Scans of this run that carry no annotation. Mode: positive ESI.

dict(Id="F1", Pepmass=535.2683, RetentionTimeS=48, Mz=[435.252, 447.216, 462.237, 505.249, 506.222, 507.269, 533.616, 535.263], rel=[16, 11, 6, 6, 9, 95, 16, 1000])

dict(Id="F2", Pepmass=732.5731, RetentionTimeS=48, Mz=[507.273, 535.263, 732.565], rel=[21, 1000, 541])

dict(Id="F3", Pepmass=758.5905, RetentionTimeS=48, Mz=[474.373, 732.561], rel=[223, 1000])

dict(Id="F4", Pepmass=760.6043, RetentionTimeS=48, Mz=[474.373, 758.579], rel=[72, 1000])

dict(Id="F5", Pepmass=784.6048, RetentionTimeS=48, Mz=[760.589, 784.598], rel=[755, 1000])

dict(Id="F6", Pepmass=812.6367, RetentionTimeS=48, Mz=[784.590, 812.626], rel=[484, 1000])

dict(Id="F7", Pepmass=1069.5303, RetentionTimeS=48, Mz=[535.263, 812.630], rel=[1000, 39])

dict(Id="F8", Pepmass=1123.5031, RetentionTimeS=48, Mz=[535.266, 536.265, 537.264, 589.241], rel=[1000, 26, 20, 164])

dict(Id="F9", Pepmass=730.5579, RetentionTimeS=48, Mz=[171.119, 236.143, 446.339, 520.348, 730.550], rel=[6, 6, 30, 6, 1000])

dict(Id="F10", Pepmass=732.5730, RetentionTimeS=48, Mz=[446.339, 730.558], rel=[112, 1000])

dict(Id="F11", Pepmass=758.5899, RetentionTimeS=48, Mz=[474.367, 732.561, 758.579], rel=[7, 48, 1000])

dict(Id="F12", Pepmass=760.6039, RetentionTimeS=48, Mz=[474.379, 758.575, 760.593], rel=[9, 255, 1000])

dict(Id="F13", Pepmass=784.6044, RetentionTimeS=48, Mz=[760.593, 784.594], rel=[1000, 818])

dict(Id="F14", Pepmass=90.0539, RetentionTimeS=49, Mz=[42.015, 43.010, 44.053, 45.038, 54.020, 55.061, 56.055, 58.038, 60.049, 70.072, 73.054], rel=[286, 667, 1000, 667, 333, 333, 286, 286, 286, 286, 333])

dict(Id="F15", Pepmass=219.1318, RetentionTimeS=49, Mz=[42.036, 55.057, 60.049, 72.083, 87.058, 114.094, 132.099, 146.062, 159.115], rel=[34, 61, 411, 1000, 25, 34, 75, 56, 25])

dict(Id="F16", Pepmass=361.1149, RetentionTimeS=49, Mz=[70.070, 71.071, 72.085, 79.055, 95.051, 107.045, 122.074, 127.091, 132.051, 136.081, 137.078, 138.083, 144.073, 146.096, 147.061, 148.076, 149.060, 150.086, 153.065, 157.044, 158.062, 161.083, 165.070, 171.091, 191.077, 192.085, 193.067, 361.111], rel=[337, 169, 337, 169, 169, 169, 169, 169, 169, 169, 169, 169, 169, 169, 169, 169, 169, 169, 169, 169, 169, 169, 169, 169, 169, 169, 169, 1000])

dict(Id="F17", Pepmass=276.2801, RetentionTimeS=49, Mz=[57.072, 70.068, 88.080, 89.080, 102.094, 106.088, 230.250, 256.263, 258.271, 274.273, 276.282], rel=[46, 67, 125, 28, 47, 96, 23, 222, 38, 1000, 241])

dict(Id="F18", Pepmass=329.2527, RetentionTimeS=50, Mz=[55.056, 57.059, 67.060, 70.075, 72.084, 77.018, 86.101, 96.092, 97.067, 98.986, 114.094, 115.060, 123.121, 135.065, 142.065, 151.112, 167.079, 170.151, 171.161, 174.990, 185.166, 187.114, 198.152, 213.157, 284.051, 284.257, 311.062, 311.258], rel=[48, 48, 48, 48, 498, 41, 238, 48, 48, 1000, 190, 48, 48, 48, 48, 48, 48, 48, 95, 48, 440, 48, 48, 143, 48, 48, 48, 95])

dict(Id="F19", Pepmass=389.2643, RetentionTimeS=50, Mz=[44.052, 86.097, 87.100, 88.105, 130.061, 157.132, 158.138, 159.141, 185.135, 186.137, 187.137, 199.184, 201.186, 203.144, 204.147, 205.146, 227.175, 229.181, 328.215], rel=[47, 1000, 395, 63, 32, 274, 372, 94, 63, 63, 79, 32, 47, 63, 63, 79, 63, 32, 32])

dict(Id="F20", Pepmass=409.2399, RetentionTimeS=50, Mz=[69.074, 86.100, 87.103, 89.064, 90.072, 104.057, 109.104, 113.079, 116.048, 134.059, 141.102, 144.068, 145.103, 157.137, 158.138, 159.143, 167.106, 172.081, 183.103, 185.124, 189.091, 195.125, 225.127, 292.202, 348.184, 389.279, 391.227, 409.235], rel=[8, 24, 16, 8, 8, 8, 8, 8, 8, 8, 8, 16, 8, 8, 24, 16, 16, 8, 8, 8, 16, 16, 16, 24, 16, 16, 32, 1000])

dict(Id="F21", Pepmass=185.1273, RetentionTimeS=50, Mz=[41.042, 43.023, 44.055, 55.033, 56.055, 57.073, 58.033, 59.053, 60.048, 69.053, 70.076, 72.057, 77.043, 79.058, 80.053, 81.072, 84.056, 85.069, 86.101, 93.015, 95.062, 96.089, 100.117, 106.075, 108.052, 109.102, 110.022, 127.040], rel=[500, 500, 1000, 428, 428, 428, 428, 500, 428, 500, 428, 428, 428, 1000, 428, 428, 428, 428, 428, 500, 428, 428, 428, 428, 428, 428, 428, 500])

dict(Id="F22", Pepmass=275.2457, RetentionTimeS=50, Mz=[41.041, 43.057, 44.054, 57.073, 58.076, 70.068, 71.088, 72.091, 85.104, 88.079, 89.081, 102.094, 103.096, 106.090, 107.092, 213.243, 230.248, 231.251, 256.265, 257.267], rel=[37, 103, 44, 232, 52, 391, 62, 36, 33, 1000, 196, 169, 53, 574, 131, 23, 30, 61, 169, 678])

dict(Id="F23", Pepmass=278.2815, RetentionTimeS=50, Mz=[70.068, 88.076, 89.082, 90.084, 106.087, 232.259, 256.267, 258.267, 276.280], rel=[41, 35, 36, 23, 36, 23, 24, 226, 1000])

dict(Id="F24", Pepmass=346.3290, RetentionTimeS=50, Mz=[45.036, 56.049, 57.072, 68.061, 69.073, 70.069, 71.084, 72.083, 74.065, 86.102, 88.080, 98.990, 102.094, 132.107, 173.121, 176.994, 214.001, 220.087, 221.101, 228.110, 240.272, 284.293, 298.315, 319.227, 326.306, 328.315, 344.294, 346.328], rel=[25, 25, 25, 25, 25, 88, 29, 29, 29, 59, 118, 147, 88, 29, 29, 29, 25, 25, 29, 25, 29, 1000, 59, 29, 29, 88, 29, 995])

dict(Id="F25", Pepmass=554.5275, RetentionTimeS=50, Mz=[57.071, 86.104, 133.090, 184.102, 187.139, 203.134, 229.149, 239.147, 242.145, 256.274, 274.273, 275.281, 281.263, 282.188, 283.180, 355.062, 357.957, 360.164, 371.281, 382.155, 391.244, 417.242, 435.311, 536.203, 536.330, 537.248, 552.814, 554.524], rel=[23, 26, 26, 26, 26, 26, 26, 26, 26, 53, 79, 26, 679, 53, 26, 26, 23, 23, 26, 23, 23, 53, 26, 26, 53, 26, 53, 1000])

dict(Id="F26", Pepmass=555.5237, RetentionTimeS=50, Mz=[256.263, 274.266, 281.259, 282.264, 553.823, 555.524], rel=[104, 12, 46, 425, 12, 1000])

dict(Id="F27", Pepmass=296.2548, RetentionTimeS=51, Mz=[57.073, 59.053, 68.049, 70.024, 71.056, 73.032, 81.073, 82.077, 87.046, 88.079, 91.058, 95.085, 101.056, 103.076, 106.075, 109.064, 117.093, 120.091, 123.069, 127.042, 137.065, 138.062, 149.027, 192.091, 194.106, 222.097, 277.285, 278.126], rel=[223, 223, 111, 111, 111, 111, 223, 111, 223, 334, 111, 223, 111, 111, 223, 111, 111, 111, 111, 111, 334, 557, 1000, 223, 223, 223, 557, 223])

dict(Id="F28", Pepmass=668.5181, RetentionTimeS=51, Mz=[86.101, 274.275, 286.175, 314.173], rel=[28, 1000, 28, 57])

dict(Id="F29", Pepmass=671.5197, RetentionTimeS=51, Mz=[215.149, 274.273, 275.277, 318.294], rel=[32, 1000, 32, 32])

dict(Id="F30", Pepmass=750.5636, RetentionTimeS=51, Mz=[99.047, 265.276, 268.168, 273.189, 274.133, 274.268, 275.284, 311.254, 314.266, 318.302, 461.232, 476.058, 476.178, 485.295, 494.242, 517.062, 519.259, 521.076, 522.245, 524.083, 531.327, 558.512, 564.279, 570.169, 570.522, 576.282, 732.231, 738.606], rel=[32, 32, 32, 32, 32, 1000, 74, 37, 37, 37, 32, 32, 32, 32, 32, 32, 32, 32, 32, 32, 32, 32, 32, 32, 32, 32, 37, 492])

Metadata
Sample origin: Haliotis discus hannai
MS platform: ABI Sciex 5600 TripleTOF
Run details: material: hepatopancreas; method: positive ion mode, HILIC; treatment: 31 °C acute heat for 3 hours; acclimation: 30 °C for 62 days; heat exposure: group H exposure to 31°C for 3hours; chromatography: HILIC; Acquity UPLC BEH Amide (100 x 2.1mm, 1.7µm)
Title: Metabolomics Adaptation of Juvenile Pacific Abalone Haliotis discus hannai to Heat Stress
